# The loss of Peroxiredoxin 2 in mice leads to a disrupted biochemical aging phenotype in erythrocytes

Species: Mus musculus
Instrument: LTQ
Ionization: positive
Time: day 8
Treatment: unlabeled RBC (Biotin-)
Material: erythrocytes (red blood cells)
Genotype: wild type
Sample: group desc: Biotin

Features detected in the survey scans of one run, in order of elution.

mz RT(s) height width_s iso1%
729.5 307 1.1e4 3 -
851.2 307 9.7e3 2 -
574.2 307 8.6e3 2 -
423.3 307 6.5e4 2 -
415.3 307 6.5e4 3 -
399.3 307 6.3e4 3 -
459.2 307 4.4e4 2 -
312.3 307 2.9e4 2 -
859.2 307 2.5e4 5 -
704.3 307 2.2e4 3 -
829.2 307 1.9e4 2 -
707.5 307 1.8e4 3 -
393.2 307 1.6e4 5 -
552.0 307 1.5e4 3 -
538.3 307 1.3e4 6 -
581.6 307 1.3e4 3 -
587.2 307 1.3e4 4 -
710.4 307 1.2e4 3 -
492.3 307 1.1e4 4 -
453.4 308 6.0e4 2 -
811.2 308 5.0e4 5 -
663.4 308 3.5e4 2 -
346.3 308 3.5e4 3 -
664.5 308 2.5e4 2 47
467.3 308 1.5e4 4 -
641.3 308 1.3e4 3 -
742.6 308 1.1e4 5 -
388.3 308 4.5e4 3 -
533.0 308 3.8e4 3 -
662.3 308 3.5e4 3 -
272.1 308 3.4e4 4 -
658.2 308 3.4e4 5 51
656.9 308 3.0e4 2 -
304.1 308 2.9e4 3 -
591.4 308 2.7e4 7 -
305.2 308 2.5e4 3 -
619.4 308 2.2e4 5 58
628.6 308 2.1e4 3 -
390.4 308 2.0e4 3 -
803.5 308 1.7e4 2 -
465.2 308 1.5e4 3 -
578.4 308 1.4e4 7 -
545.3 308 1.1e4 4 -
593.5 308 1.0e4 3 -
597.4 308 1.0e4 3 -
685.9 309 6.6e4 3 -
810.3 309 5.3e4 4 -
306.1 309 4.6e4 2 -
511.6 309 3.5e4 3 -
679.5 309 3.4e4 2 -
311.3 309 3.1e4 4 -
271.2 309 3.1e4 5 -
221.2 309 2.8e4 3 -
526.4 309 2.3e4 2 -
444.4 309 2.2e4 5 -
614.0 309 2.1e4 4 -
499.4 309 2.0e4 4 -
686.5 309 1.9e4 4 -
778.4 309 1.9e4 4 -
555.2 309 1.7e4 5 -
808.6 309 1.7e4 4 -
456.1 309 1.6e4 12 -
527.2 309 1.6e4 4 -
775.6 309 1.5e4 4 -
507.3 309 1.5e4 3 -
682.6 309 7.5e3 4 -
330.1 309 6.6e4 4 -
258.1 309 5.8e4 2 -
405.0 309 5.8e4 2 -
748.3 309 5.5e4 2 37
835.2 309 4.2e4 8 -
308.1 309 2.5e4 3 -
294.3 309 2.2e4 3 -
425.1 309 2.2e4 2 -
611.2 309 2.1e4 5 -
827.7 309 2.1e4 2 -
614.5 309 2.0e4 5 -
720.5 309 2.0e4 6 -
341.4 309 1.7e4 5 -
752.8 309 1.6e4 4 -
637.1 309 1.6e4 4 -
525.3 309 1.6e4 6 -
652.5 309 1.5e4 5 -
618.3 309 1.4e4 5 -
745.3 309 1.0e4 2 -
821.0 309 9.4e3 4 -
410.2 309 4.3e4 7 -
364.1 309 4.3e4 2 -
477.9 309 4.2e4 4 -
321.2 309 3.6e4 2 -
760.4 309 2.2e4 4 -
482.2 309 1.8e4 2 -
540.1 309 1.4e4 6 -
292.1 310 6.5e4 2 -
243.2 310 5.6e4 2 -
542.1 310 5.6e4 2 -
701.0 310 5.6e4 2 44
543.7 310 5.5e4 1 -
259.3 310 5.1e4 2 -
320.2 310 4.7e4 2 -
